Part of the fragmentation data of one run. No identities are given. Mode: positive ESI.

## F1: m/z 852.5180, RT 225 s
852.5201	100
215.1285	69
259.1549	25
133.0865	23
177.1124	15
89.0580	14
347.2074	12
303.1771	11
835.4935	11
197.1164	10

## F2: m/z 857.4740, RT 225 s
857.4741	100
853.5213	3
854.5232	2
215.1283	1
216.1290	1
855.4664	1
836.4905	1
669.3610	1
855.5383	1
465.2334	1

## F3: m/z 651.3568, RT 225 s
651.3559	100
184.0739	2
649.3916	2
648.4146	2
649.3154	2
215.1280	2
648.3165	2
463.2560	1
347.2228	1
631.3649	1

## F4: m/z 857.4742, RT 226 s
857.4747	100
853.5221	3
854.5193	2
216.1300	2
215.1278	2
836.4963	1
855.4698	1
669.3643	1
837.4876	1
259.1556	1

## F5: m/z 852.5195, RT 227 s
215.1289	100
852.5175	68
89.0581	25
133.0828	20
259.1537	18
835.4940	16
177.1122	13
669.3695	9
303.1739	8
836.4991	8

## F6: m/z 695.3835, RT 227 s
695.3835	100
692.3710	3
367.1989	3
693.3547	2
507.2795	2
177.1101	2
391.2452	1
693.3073	1
278.1828	1
449.1096	1

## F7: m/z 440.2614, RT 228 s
215.1281	100
438.2876	48
133.0843	45
121.0741	38
437.2880	34
89.0583	28
303.1788	23
437.7243	18
171.1014	16
259.1526	16

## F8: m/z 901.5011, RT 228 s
901.5010	100
897.5472	6
898.5547	3
215.1261	2
216.1339	2
713.3954	1
899.5011	1
899.5615	1
862.5154	1
898.4870	1

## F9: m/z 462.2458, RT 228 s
462.2421	100
215.1287	45
459.2436	23
133.0845	20
459.7394	17
442.2475	13
89.0591	12
177.1110	12
125.0942	10
121.0735	9

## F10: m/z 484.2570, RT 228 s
484.2590	100
481.2471	30
464.2639	21
215.1276	21
481.7471	13
464.7607	9
482.2511	6
376.2164	5
171.1031	4
89.0575	4

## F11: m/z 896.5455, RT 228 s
215.1281	100
896.5437	65
133.0873	20
893.3251	13
303.1851	12
89.0580	11
893.4327	11
259.1531	10
177.1101	9
879.5112	9

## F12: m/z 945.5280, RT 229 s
945.5265	100
941.5768	6
942.5781	3
215.1281	3
943.5800	2
133.0880	1
303.1815	1
216.1283	1
89.0577	1
924.5497	1

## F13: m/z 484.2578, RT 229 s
484.2570	100
481.2491	28
481.7509	24
464.2601	17
215.1268	15
464.7623	13
89.0581	7
133.0856	6
482.2461	6
465.2599	5

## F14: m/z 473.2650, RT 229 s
464.2600	100
215.1279	76
464.7613	49
133.0870	27
216.1270	17
89.0580	16
171.1006	16
177.1098	16
97.0997	13
125.0923	12

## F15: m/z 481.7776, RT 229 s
464.2608	100
215.1270	92
464.7595	44
479.2940	26
177.1101	25
189.1104	18
89.0585	18
216.1300	18
133.0844	18
420.2313	16

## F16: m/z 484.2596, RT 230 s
484.2571	100
215.1274	40
481.2455	31
464.2601	18
133.0842	15
89.0583	12
464.7651	11
229.1438	11
481.7479	10
482.2441	9

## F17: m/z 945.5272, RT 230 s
945.5297	100
941.5732	4
215.1268	3
942.5932	2
133.0856	1
177.1120	1
941.5014	1
492.1981	1
259.1494	1
241.1467	1

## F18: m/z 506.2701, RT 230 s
506.2697	100
503.2638	23
486.2745	22
215.1289	17
486.7780	14
503.7632	13
504.2667	7
189.1105	5
125.0965	4
487.2835	3

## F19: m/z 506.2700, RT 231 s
506.2711	100
503.2646	36
215.1272	30
503.7632	25
486.2728	22
504.2754	12
89.0580	11
486.7762	10
487.2802	8
216.1329	7

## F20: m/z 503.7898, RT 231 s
215.1284	100
486.2723	83
89.0582	37
486.7782	34
418.2110	18
133.0847	17
177.1109	14
487.2746	13
483.7925	12
501.2794	12

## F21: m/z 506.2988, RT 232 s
215.1280	100
503.2645	52
133.0850	45
89.0587	42
486.2708	33
503.7617	25
177.1139	24
121.0747	21
504.2706	16
216.1331	14

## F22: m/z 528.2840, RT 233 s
528.2833	100
215.1281	28
508.2856	21
525.2708	21
525.7731	19
526.2769	16
508.7882	12
133.0861	10
216.1318	10
89.0577	9

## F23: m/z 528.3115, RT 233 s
215.1289	100
133.0849	45
525.2742	38
89.0591	31
525.7783	30
508.2872	27
177.1121	24
216.1315	23
121.0736	19
508.7879	16

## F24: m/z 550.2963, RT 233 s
550.2958	100
215.1282	18
547.2896	15
530.3006	15
547.7912	13
530.7999	11
548.2914	7
133.0879	6
216.1320	4
89.0584	4

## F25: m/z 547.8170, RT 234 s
215.1277	100
530.3004	70
530.8032	46
133.0871	21
539.3062	18
216.1308	16
125.0931	15
539.8051	13
454.2581	12
486.2702	12

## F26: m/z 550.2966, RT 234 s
550.2956	100
215.1285	26
547.2890	22
530.3024	15
547.7939	11
530.8010	11
548.2944	10
133.0842	9
89.0579	8
539.3063	6

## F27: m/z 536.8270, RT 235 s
215.1279	100
535.3179	68
535.2767	58
530.2985	32
534.2766	26
89.0589	24
534.3102	21
133.0841	20
177.1137	18
171.1008	17

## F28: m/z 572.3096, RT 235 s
572.3088	100
552.3149	21
569.2992	20
215.1273	17
569.8050	12
552.8141	8
570.3245	8
561.3134	5
133.0860	5
553.3121	4

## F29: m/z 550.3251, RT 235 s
215.1279	100
89.0580	45
133.0849	32
547.2963	27
121.0741	24
530.2971	18
216.1307	17
177.1130	15
547.7877	12
347.2063	11

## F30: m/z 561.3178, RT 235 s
215.1275	100
552.8148	39
552.3121	37
125.0949	19
133.0853	19
216.1314	19
171.1035	14
558.2816	13
464.2624	13
553.3157	11

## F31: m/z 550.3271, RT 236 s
215.1276	100
133.0854	41
89.0582	31
547.2999	26
177.1121	23
216.1299	16
547.7964	16
121.0736	15
303.1794	13
530.3024	13

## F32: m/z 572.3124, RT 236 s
572.3090	100
215.1270	46
569.2977	22
552.3126	18
133.0848	17
569.8004	13
552.8110	12
89.0572	10
177.1131	8
570.3102	8

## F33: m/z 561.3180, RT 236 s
215.1262	100
552.3131	43
89.0580	32
133.0877	24
559.3132	22
552.8140	20
171.1011	14
216.1294	14
553.3227	13
303.1794	13

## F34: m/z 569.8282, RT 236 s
215.1283	100
133.0851	31
89.0579	28
552.3095	21
552.8115	15
177.1104	14
221.1382	11
171.1014	10
347.2035	9
561.3130	9

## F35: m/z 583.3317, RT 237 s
215.1255	100
574.3257	49
581.3593	37
574.8235	31
133.0851	24
580.3024	24
581.3020	22
89.0585	18
486.2825	16
171.0986	15

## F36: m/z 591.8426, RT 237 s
215.1283	100
574.3268	35
574.8286	24
133.0865	22
583.3265	13
89.0593	12
177.1119	12
589.3170	11
575.3225	11
216.1323	8

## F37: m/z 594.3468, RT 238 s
215.1288	100
591.3188	47
133.0859	42
177.1131	28
89.0579	22
591.8212	22
585.3507	15
259.1524	14
121.0738	14
592.3399	13

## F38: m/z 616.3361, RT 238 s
616.3339	100
613.3265	20
215.1295	18
613.8458	14
596.3404	11
614.3489	9
596.8428	7
133.0858	6
89.0572	5
605.3443	5

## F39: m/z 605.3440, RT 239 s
215.1300	100
596.3374	24
603.3192	21
125.0964	16
89.0576	16
602.3134	15
133.0833	14
596.8522	12
177.1116	11
601.8193	10

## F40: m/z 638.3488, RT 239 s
638.3489	100
635.3434	32
215.1296	19
635.8593	17
636.3732	17
618.3543	11
133.0857	8
618.8511	8
627.3517	5
216.1318	5

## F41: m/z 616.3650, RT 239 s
215.1277	100
89.0585	49
133.0847	31
177.1131	25
540.0037	20
613.8560	20
614.3552	19
613.3270	18
216.1280	18
259.1543	17

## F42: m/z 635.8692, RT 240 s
215.1282	100
635.8721	77
618.3588	36
627.8573	33
633.3669	31
133.0855	30
627.3652	28
618.8525	23
121.0721	19
632.3384	17

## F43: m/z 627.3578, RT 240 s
215.1270	100
624.0350	76
618.8552	39
89.0582	29
133.0873	28
618.3566	27
625.3275	21
624.3204	19
199.1336	17
177.1124	16

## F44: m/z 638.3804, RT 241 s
215.1278	100
635.3658	78
133.0849	53
89.0588	52
636.3699	49
177.1124	34
303.1818	19
453.2730	17
635.8549	17
618.8530	16

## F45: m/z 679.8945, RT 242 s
215.1294	100
679.8920	79
353.2329	60
677.4072	45
87.0420	30
662.3876	26
677.9230	24
662.8624	21
189.1113	21
233.0696	20

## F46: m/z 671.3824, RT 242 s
215.1290	100
133.0855	40
668.3289	34
668.3705	31
668.8483	28
259.1495	26
89.0580	25
273.1467	23
177.1146	22
659.8944	20

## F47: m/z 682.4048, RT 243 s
679.3734	100
215.1255	98
680.3903	75
133.0845	55
679.8914	53
89.0561	50
353.2297	46
216.1276	38
671.3990	29
662.3724	25

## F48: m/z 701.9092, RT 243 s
215.1275	100
699.4261	57
133.0853	37
684.3940	35
682.4173	32
177.1123	31
698.3610	29
693.8984	28
698.8613	26
192.0998	25

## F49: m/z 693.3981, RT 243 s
215.1252	100
89.0572	38
684.3843	38
691.3455	36
691.4117	28
690.3562	25
133.0850	21
369.1938	21
267.1592	20
495.2295	20

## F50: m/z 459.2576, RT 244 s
459.2558	100
143.1061	6
457.2327	5
443.2867	4
227.1287	4
217.1421	3
425.2511	3
223.1293	3
443.2491	3
457.2631	3

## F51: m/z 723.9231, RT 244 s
723.9259	100
722.4022	56
721.3998	47
89.0576	32
721.3463	29
121.0763	28
367.2051	28
390.1956	25
215.1286	24
525.2834	23

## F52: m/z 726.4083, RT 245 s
726.4042	100
215.1289	53
723.3984	49
724.4206	49
723.9190	16
133.0903	14
216.1327	12
706.4196	12
89.0589	11
715.9097	11

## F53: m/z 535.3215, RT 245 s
535.3174	100
533.3060	83
89.0584	31
229.1437	18
133.0851	13
532.2631	12
133.1003	12
199.1334	12
177.1116	11
419.2321	10

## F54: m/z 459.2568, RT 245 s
459.2547	100
457.2309	12
443.2280	8
315.1885	8
181.1229	8
439.2283	6
425.2358	5
416.2538	5
137.0676	5
89.0419	5

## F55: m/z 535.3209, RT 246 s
535.3239	100
533.3081	69
199.1343	21
133.0842	17
89.0576	15
229.1450	9
533.7998	9
200.1374	8
123.0396	8
367.1946	7

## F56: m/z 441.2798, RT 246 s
441.2823	100
439.2259	14
439.2671	10
421.2589	8
139.1122	7
423.1267	7
147.1178	7
166.1002	6
227.1374	6
191.1382	6

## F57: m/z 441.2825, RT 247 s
441.2813	100
439.2299	16
209.1174	9
439.2881	8
209.0495	8
265.1469	8
439.1454	8
269.1344	7
422.2644	7
208.1158	7

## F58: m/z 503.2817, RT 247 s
503.2827	100
501.2502	11
471.1930	10
501.2775	8
451.3148	7
469.3198	6
446.2682	5
501.3304	5
181.1185	5
457.2563	5

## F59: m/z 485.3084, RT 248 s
485.3091	100
483.2584	11
123.0411	3
227.1308	3
121.1022	3
482.2527	3
89.0570	3
245.1343	3
259.1197	3
465.2721	3

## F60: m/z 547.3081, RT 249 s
547.3074	100
545.2847	15
215.1323	13
87.0417	9
501.2751	9
536.2940	9
545.3499	8
155.1028	7
167.0711	7
247.1060	7
